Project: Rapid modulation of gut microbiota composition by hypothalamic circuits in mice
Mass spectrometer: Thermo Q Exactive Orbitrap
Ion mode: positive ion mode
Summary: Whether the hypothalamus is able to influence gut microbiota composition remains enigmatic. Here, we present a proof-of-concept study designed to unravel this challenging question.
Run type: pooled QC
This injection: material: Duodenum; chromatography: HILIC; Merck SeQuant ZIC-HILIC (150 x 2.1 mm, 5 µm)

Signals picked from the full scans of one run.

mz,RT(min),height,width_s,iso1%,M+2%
115.0695,25.22,3.8e5,42,-,-
142.9480,25.22,9.3e4,180,-,-
81.0481,25.22,8.1e4,19,-,-
114.0624,25.22,6.7e4,100,-,-
81.0647,25.22,5.0e4,13,-,-
61.0399,25.28,2.1e5,29,-,-
60.0446,25.33,1.8e5,13,-,-
82.0526,25.44,6.2e4,16,-,-
76.0393,25.49,5.0e5,22,-,-
150.0582,25.49,2.9e5,29,-,-
134.0633,25.49,5.4e4,77,-,-
96.0573,25.49,4.9e4,71,-,-
114.0703,25.49,4.8e4,54,-,-
116.0705,25.54,1.1e6,61,-,-
118.0862,25.54,8.5e5,26,-,-
79.9898,25.54,5.0e5,35,-,-
137.0457,25.54,4.6e5,19,-,-
94.0525,25.54,4.0e5,16,-,-
141.1134,25.54,3.8e5,48,-,-
96.0637,25.54,3.5e5,29,-,-
60.0447,25.54,2.1e5,29,-,-
206.0552,25.54,5.0e4,192,-,-
267.9623,25.54,4.5e4,131,-,-
83.0801,25.60,1.2e5,29,-,-
82.0526,25.60,5.4e4,19,-,-
84.0574,25.65,4.1e5,19,-,-
96.0572,25.70,5.0e4,19,-,-
108.0574,25.76,3.7e4,22,-,-
84.0442,25.76,3.2e4,77,-,-
82.0481,25.86,7.1e5,16,-,-
233.9707,25.86,3.2e4,29,-,-
274.8657,25.86,3.0e4,170,-,-
83.0803,25.92,1.3e5,26,-,-
83.0402,25.92,6.9e4,22,-,-
266.8765,25.92,3.8e4,125,-,-
118.0862,25.97,7.9e5,45,-,-
137.0457,25.97,4.7e5,32,-,-
61.0399,25.97,2.1e5,42,-,-
80.9479,25.97,1.8e5,151,-,-
81.0425,25.97,1.3e5,80,-,-
114.0621,25.97,5.8e4,32,-,-
181.8992,25.97,5.7e4,192,-,-
224.8921,25.97,3.2e4,160,-,-
123.0552,26.02,5.1e5,26,-,-
94.0525,26.02,4.2e5,32,-,-
95.0635,26.08,4.9e4,87,-,-
114.0622,26.13,4.9e4,64,-,-
218.9810,26.18,3.7e4,150,-,-
130.1590,26.24,1.1e6,35,-,-
79.0291,26.24,6.1e5,173,-,-
108.0682,26.24,5.0e5,16,-,-
141.1134,26.24,3.6e5,19,-,-
60.0447,26.24,2.2e5,42,-,-
277.9216,26.24,8.4e4,186,-,-
82.0526,26.24,6.8e4,22,-,-
79.9898,26.29,5.0e5,29,-,-
61.0399,26.29,1.9e5,22,-,-
83.0401,26.29,1.4e5,32,-,-
96.0573,26.29,5.7e4,45,-,-
171.9928,26.34,3.1e4,131,-,-
148.9933,26.45,6.7e5,234,-,-
88.0756,26.45,6.3e5,32,-,-
79.9898,26.45,4.7e5,35,-,-
123.9407,26.45,3.9e5,64,-,-
141.1134,26.45,3.6e5,19,-,-
167.9224,26.45,4.9e4,195,-,-
250.9722,26.45,4.6e4,237,-,-
108.0573,26.45,3.4e4,48,-,-
118.0862,26.50,7.6e5,22,-,-
108.0681,26.50,5.1e5,16,-,-
123.0552,26.50,4.8e5,38,-,-
74.0600,26.50,3.4e5,22,-,-
115.0695,26.50,3.4e5,67,-,-
208.9182,26.50,1.6e5,179,-,-
250.9027,26.50,7.3e4,166,-,-
82.0526,26.50,6.7e4,19,-,-
293.8955,26.50,5.6e4,150,-,-
199.9170,26.50,5.3e4,208,-,-
257.9336,26.50,4.8e4,179,-,-
134.9664,26.50,3.1e4,173,-,-
94.0525,26.56,4.6e5,32,-,-
96.0637,26.56,4.1e5,45,-,-
192.9444,26.56,3.2e5,218,-,-
165.9254,26.56,1.5e5,218,-,-
130.1590,26.66,9.2e5,35,-,-
82.0481,26.66,8.5e5,16,-,-
66.0340,26.66,2.4e5,218,-,-
61.0399,26.66,2.0e5,32,-,-
96.0573,26.66,5.2e4,16,-,-
83.0805,26.72,1.9e5,29,-,-
60.0810,26.72,1.6e5,45,-,-
62.0603,26.72,1.3e5,19,-,-
81.0640,26.72,5.8e4,58,-,-
84.0442,26.72,3.0e4,38,-,-
118.0862,26.93,8.3e5,54,-,-
74.0601,26.93,2.9e5,61,-,-
83.0398,26.98,1.6e5,16,-,-
67.0418,27.04,4.0e5,35,-,-
82.0526,27.04,7.5e4,29,-,-
116.0706,27.09,9.9e5,86,-,-
82.0481,27.09,8.2e5,19,-,-
96.0573,27.09,5.8e4,22,-,-
108.0682,27.14,5.8e5,32,-,-
61.0399,27.14,2.2e5,13,-,-
114.0704,27.14,4.8e4,22,-,-
125.9388,27.14,3.2e4,89,-,-
352.2953,27.14,2.9e4,228,-,-
84.0574,27.20,5.8e5,22,-,-
76.0393,27.20,4.7e5,35,-,-
79.9898,27.20,4.5e5,19,-,-
103.9551,27.20,7.3e4,839,-,-
76.0394,27.30,4.6e5,22,-,-
123.0552,27.30,4.5e5,35,-,-
66.0340,27.30,2.1e5,13,-,-
62.0603,27.30,1.8e5,176,-,-
84.0807,27.36,6.9e5,64,-,-
61.0399,27.46,2.4e5,19,-,-
83.0802,27.46,2.0e5,42,-,-
240.9435,27.46,6.6e4,262,-,-
84.0441,27.46,3.1e4,38,-,-
116.0706,27.52,1.1e6,32,-,-
79.9898,27.52,3.9e5,16,-,-
141.9581,27.52,8.9e4,247,-,-
84.0574,27.57,5.8e5,13,-,-
150.0583,27.62,2.9e5,337,-,-
114.0702,27.62,4.9e4,58,-,-
130.1590,27.68,8.6e5,38,-,-
118.0862,27.68,8.4e5,23,-,-
94.0525,27.68,5.5e5,29,9,14
66.0340,27.68,2.4e5,19,-,-
60.0810,27.68,1.5e5,254,-,-
180.9897,27.68,1.2e5,282,-,-
247.8468,27.68,5.0e4,176,-,-
376.2952,27.68,4.1e4,262,-,-
299.9122,27.68,2.9e4,227,-,-
108.0682,27.73,6.6e5,45,-,-
79.0291,27.73,6.3e5,305,6,11
76.0393,27.73,5.7e5,38,-,-
137.0457,27.73,5.1e5,13,-,-
199.9752,27.73,4.1e5,275,-,-
82.0527,27.73,8.9e4,74,-,-
76.0758,27.73,8.7e4,83,-,-
112.0869,27.73,7.0e4,22,-,-
180.0217,27.73,5.6e4,99,-,-
114.0620,27.73,5.1e4,83,-,-
328.9148,27.73,4.8e4,214,-,-
84.0442,27.73,4.8e4,22,-,-
234.9563,27.73,2.9e4,80,-,-
305.8052,27.78,3.0e4,89,-,-
158.9482,27.78,2.9e4,157,-,-
141.9580,27.84,1.1e5,16,-,-
96.0637,27.89,5.0e5,48,-,-
123.0552,27.89,4.6e5,135,-,-
61.0399,27.89,2.3e5,26,-,-
249.8437,27.89,4.7e4,118,-,-
191.9620,27.89,4.1e4,230,-,-
197.9799,27.89,3.4e4,99,-,-
83.0580,27.94,6.5e5,58,-,-
66.0340,27.94,2.3e5,19,8,-
83.0795,27.94,1.4e5,16,-,-
232.9885,27.94,3.5e4,83,-,-
376.3203,27.94,2.8e4,263,-,-
102.0913,28.00,4.0e5,58,-,-
83.0803,28.00,2.6e5,35,-,-
224.0115,28.00,2.3e5,282,-,-
83.0394,28.00,2.1e5,42,-,-
126.1276,28.00,4.8e4,54,-,-
60.0447,28.05,5.7e5,67,-,-
88.0757,28.05,4.8e5,22,-,-
108.0682,28.10,6.2e5,32,-,-
94.0525,28.10,5.7e5,48,-,-
88.0393,28.10,5.0e5,128,-,-
95.0635,28.10,6.4e4,138,-,-
81.0499,28.10,3.6e4,29,-,-
341.9232,28.16,2.9e4,135,-,-
61.0399,28.21,2.5e5,22,-,-
84.0574,28.26,8.0e5,38,-,-
79.0213,28.32,3.7e4,58,-,-
189.8882,28.37,6.3e4,141,-,-
252.9782,28.37,2.9e4,118,-,-
84.0574,28.42,8.6e5,19,-,-
130.1590,28.42,8.0e5,38,-,-
137.0458,28.42,5.5e5,32,-,-
241.0016,28.42,2.4e5,275,-,-
230.9148,28.42,2.3e5,198,-,-
85.0671,28.42,1.3e5,135,-,-
138.9953,28.42,1.2e5,275,-,-
183.9888,28.42,9.4e4,282,-,-
211.9518,28.42,6.6e4,195,-,-
217.9792,28.42,4.7e4,64,-,-
68.0451,28.42,4.1e4,22,-,-
96.0573,28.53,6.4e4,26,-,-
318.8861,28.58,4.9e4,122,-,-
114.0705,28.58,4.4e4,19,-,-
310.8546,28.58,3.2e4,128,-,-
108.0571,28.58,2.9e4,35,-,-
88.0757,28.64,4.9e5,80,-,-
74.0601,28.64,2.0e5,22,-,-
335.8764,28.64,4.1e4,122,-,-
157.0058,28.64,3.3e4,150,-,-
60.0447,28.69,7.9e5,26,-,-
94.0525,28.69,5.1e5,16,-,-
67.0418,28.69,4.2e5,77,-,-
79.9898,28.69,3.3e5,22,-,-
83.0401,28.69,3.1e5,64,-,-
174.9533,28.69,1.5e5,141,-,-
140.0818,28.69,8.3e4,22,-,-
82.0527,28.69,7.8e4,74,-,-
96.0573,28.69,7.2e4,13,-,-
308.8576,28.69,4.8e4,125,-,-
110.5217,28.69,4.3e4,64,-,-
118.0862,28.74,8.3e5,99,-,-
108.0682,28.74,6.6e5,22,-,-
213.9827,28.74,5.6e5,144,-,-
101.0790,28.74,1.8e5,282,-,-
61.0287,28.74,1.0e5,77,-,-
141.9581,28.74,1.0e5,106,-,-
124.0869,28.74,8.2e4,16,-,-
84.0442,28.74,7.9e4,22,-,-
122.0712,28.74,7.7e4,19,-,-
137.0821,28.74,6.9e4,19,-,-
152.0818,28.74,4.0e4,22,-,-
145.0971,28.74,3.8e4,38,-,-
130.5332,28.74,3.3e4,48,-,-
136.0869,28.80,5.6e4,26,-,-
786.5984,28.80,3.3e4,74,-,-
191.8852,28.80,3.2e4,132,-,-
98.0712,28.85,2.6e5,16,-,-
101.0709,28.85,2.1e5,80,-,-
112.0869,28.85,1.9e5,19,-,-
87.0552,28.85,1.3e5,19,-,-
97.0760,28.85,1.2e5,19,-,-
85.0761,28.85,1.1e5,13,-,-
111.0202,28.85,6.3e4,67,-,-
130.0499,28.85,5.6e4,54,-,-
73.0761,28.85,5.6e4,29,-,-
103.0865,28.85,4.0e4,48,-,-
108.0574,28.85,3.7e4,38,-,-
66.0340,28.90,1.8e5,61,-,-
96.0573,28.90,5.4e4,29,-,-
103.0947,28.90,4.0e4,64,-,-
170.9609,28.90,3.8e4,90,-,-
211.9874,28.96,4.5e4,115,-,-
369.3510,28.96,3.6e4,93,-,-
109.0223,28.96,3.4e4,99,-,-
110.5216,28.96,3.2e4,13,-,-
110.0200,29.06,4.8e5,122,-,-
81.0424,29.06,1.4e5,54,-,-
201.8650,29.06,3.3e4,80,-,-
74.0965,29.12,1.0e6,45,-,-
83.0405,29.12,3.5e5,13,-,-
83.0801,29.12,2.8e5,26,-,-
89.5066,29.12,4.6e4,112,-,-
131.5335,29.12,4.2e4,77,-,-
79.0214,29.12,3.4e4,61,-,-
64.0160,29.17,1.2e6,71,-,-
84.0574,29.17,9.4e5,61,6,-
102.0913,29.17,6.4e5,93,-,-
94.0525,29.17,4.8e5,45,-,-
172.9562,29.17,4.4e5,154,5,9
61.0399,29.17,3.0e5,35,-,-
136.0617,29.17,2.1e5,282,-,-
74.0601,29.17,1.6e5,29,-,-
215.9792,29.17,1.5e5,138,-,-
232.9115,29.17,1.4e5,189,-,-
214.9860,29.17,4.3e4,42,-,-
234.9094,29.17,3.2e4,141,-,-
60.0447,29.22,8.4e5,38,4,-
81.0426,29.22,1.6e5,58,-,-
207.8593,29.22,3.3e4,39,-,-
242.8915,29.22,3.1e4,45,-,-
353.8289,29.28,4.2e4,87,-,-
83.0831,29.28,3.4e4,29,-,-
113.0344,29.28,3.2e4,32,-,-
212.9857,29.28,2.9e4,106,-,-
122.0713,29.33,7.9e4,13,-,-
137.0822,29.33,7.3e4,22,-,-
114.0699,29.38,3.1e4,39,-,-
96.0573,29.44,6.6e4,16,-,-
215.9838,29.44,4.4e4,45,-,-
365.8058,29.44,2.9e4,55,-,-
137.0458,29.49,5.0e5,22,-,-
79.9898,29.49,3.3e5,48,-,-
84.0443,29.49,8.7e4,38,-,-
83.0686,29.49,4.3e4,32,-,-
137.0457,29.92,4.4e5,36,-,-
96.0637,29.92,4.2e5,20,-,-
83.0807,29.92,1.4e5,16,-,-
81.0423,29.92,1.3e5,39,-,-
81.0259,29.92,4.5e4,42,-,-
83.0394,29.98,1.5e5,20,-,-
108.0682,30.03,6.4e5,65,-,-
67.0418,30.03,3.3e5,49,-,-
66.0340,30.03,1.7e5,16,-,-
74.0965,30.09,1.0e6,49,-,-
84.0574,30.09,5.4e5,33,-,-
88.0757,30.09,5.1e5,55,-,-
94.0525,30.09,4.8e5,49,-,-
79.9898,30.09,4.3e5,55,-,-
82.0526,30.09,7.2e4,36,-,-
96.0573,30.09,5.9e4,26,-,-
114.0620,30.09,3.6e4,71,-,-
118.0862,30.14,8.8e5,26,-,-
130.1590,30.14,8.3e5,52,-,-
64.0161,30.25,8.2e5,16,-,-
114.0703,30.30,3.7e4,101,-,-
83.0408,30.47,1.2e5,13,-,-
84.0442,30.47,7.2e4,32,-,-
84.0807,30.74,1.1e6,16,-,-
74.0965,30.74,9.6e5,16,-,-
130.1590,30.74,9.1e5,29,-,-
118.0862,30.74,8.6e5,45,-,-
108.0682,30.74,6.4e5,16,-,-
94.0525,30.74,4.8e5,45,-,-
88.0756,30.74,4.7e5,23,-,-
79.9898,30.74,3.7e5,23,-,-
67.0418,30.74,2.9e5,48,-,-
98.0600,30.74,2.6e5,81,-,-
66.0340,30.74,1.7e5,42,-,-
149.0822,30.74,3.7e4,39,-,-
64.0161,30.79,9.1e5,19,-,-
60.0447,30.79,3.5e5,36,-,-
74.0601,30.79,1.2e5,55,-,-
130.0611,30.84,1.5e5,232,-,-
96.0574,30.84,6.3e4,39,-,-
81.0647,30.84,4.8e4,16,-,-
84.0807,30.90,1.2e6,29,-,-
74.0965,30.90,9.7e5,19,-,-
130.1590,30.90,9.5e5,13,-,-
82.0481,30.90,7.5e5,19,-,-
137.0458,30.90,4.6e5,94,-,-
136.0617,30.90,1.9e5,119,-,-
95.0635,30.90,5.4e4,36,-,-
108.0682,30.95,6.4e5,42,-,-
115.0695,30.95,2.0e5,35,-,-
84.0443,30.95,7.6e4,32,-,-
163.0977,31.00,4.7e4,36,-,-
125.0815,31.00,3.9e4,23,-,-
139.0977,31.00,3.2e4,19,-,-
126.1025,31.00,3.1e4,32,-,-
88.0757,31.11,4.6e5,13,-,-
84.0574,31.11,4.1e5,16,-,-
79.9898,31.11,3.2e5,13,-,-
83.0806,31.11,1.6e5,48,-,-
88.0757,31.33,5.2e5,42,-,-
83.0809,31.33,8.2e4,23,-,-
130.1590,31.38,1.1e6,45,-,-
74.0965,31.38,9.8e5,32,-,-
83.0398,31.43,1.5e5,19,-,-
82.0526,31.54,7.8e4,13,-,-
90.0549,31.59,1.2e6,16,-,-
114.0620,31.59,3.9e4,48,-,-
83.0403,31.70,1.3e5,19,-,-
82.0526,31.70,7.8e4,26,-,-
96.0573,31.70,5.9e4,32,-,-
81.0258,31.70,4.1e4,19,-,-
74.0964,31.76,9.5e5,13,-,-
137.0821,31.81,1.2e5,13,-,-
136.0869,31.81,9.3e4,13,-,-
163.0977,31.81,6.0e4,19,-,-
150.1025,31.81,4.2e4,13,-,-
164.0926,31.81,2.9e4,32,-,-
83.0807,31.86,1.7e5,39,-,-
83.0393,31.86,8.9e4,16,-,-
90.0549,31.97,1.3e6,23,-,-
96.0637,31.97,4.2e5,26,-,-
84.0807,32.02,1.2e6,48,-,-
74.0964,32.02,9.6e5,13,-,-
82.0481,32.02,7.7e5,42,-,-
108.0682,32.02,7.0e5,45,-,-
137.0458,32.02,4.6e5,51,-,-
83.0403,32.02,1.8e5,58,-,-
60.0810,32.02,1.3e5,97,-,-
88.0756,32.08,5.4e5,35,-,-
84.0574,32.08,4.9e5,55,-,-
96.0637,32.08,4.2e5,10,-,-
102.0913,32.08,3.2e5,61,-,-
96.0573,32.08,6.3e4,29,-,-
105.0424,32.13,9.2e5,16,-,-
81.0484,32.13,3.8e4,26,-,-
84.0574,32.35,4.7e5,32,-,-
94.0525,32.35,4.6e5,51,-,-
96.0573,32.40,6.8e4,13,-,-
118.0862,32.45,8.2e5,19,-,-
83.0803,32.45,1.5e5,13,-,-
105.0424,32.51,8.7e5,19,-,-
98.0600,32.51,3.0e5,87,-,-
136.0617,32.51,1.9e5,26,-,-
96.0637,32.61,4.2e5,23,-,-
83.0395,32.61,1.1e5,32,-,-
90.0549,32.67,1.2e6,23,-,-
88.0756,32.67,5.1e5,23,-,-
66.0340,32.67,1.7e5,87,-,-
105.0423,32.78,8.5e5,16,-,-
79.9898,32.83,4.1e5,87,-,-
